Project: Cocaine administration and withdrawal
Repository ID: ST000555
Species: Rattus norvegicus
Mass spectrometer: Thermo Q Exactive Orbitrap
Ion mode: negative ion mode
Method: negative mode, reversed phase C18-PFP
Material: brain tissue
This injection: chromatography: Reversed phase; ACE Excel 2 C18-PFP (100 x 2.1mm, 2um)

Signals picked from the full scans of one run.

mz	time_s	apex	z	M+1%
396.4	294	6.6e3	-	-
302.3	294	5.8e3	-	-
381.2	294	3.1e4	1	34
236.2	294	2.4e4	1	22
380.3	294	2.1e4	-	-
235.4	294	1.1e4	-	-
378.9	294	7.2e3	-	-
449.3	294	6.5e3	-	-
223.1	294	6.2e3	-	-
521.3	294	5.8e3	-	-
261.2	294	5.6e3	-	-
335.3	295	2.3e4	-	-
195.2	295	1.6e4	-	-
187.3	295	1.3e4	-	-
890.4	295	1.1e4	-	-
351.2	295	1.1e4	-	-
505.3	295	1.0e4	-	-
483.3	295	8.6e3	-	-
496.3	295	6.6e3	-	-
257.2	295	6.0e3	-	-
995.6	295	5.7e3	-	-
421.4	295	5.6e3	-	-
260.1	295	1.5e4	-	-
963.4	295	1.1e4	-	-
433.3	295	6.9e3	-	-
183.1	296	1.6e4	-	-
535.5	296	1.1e4	-	-
390.3	296	5.9e3	-	-
376.3	296	3.6e4	1	29
297.2	296	9.2e3	-	-
564.5	296	5.6e3	-	-
315.2	297	2.1e4	-	-
341.4	297	1.1e4	-	-
431.2	297	9.0e3	-	-
571.5	297	7.2e3	-	-
913.1	297	6.4e3	-	-
250.3	297	1.8e4	-	-
253.2	297	1.5e4	1	23
488.1	297	9.4e3	-	-
487.4	297	8.1e3	-	-
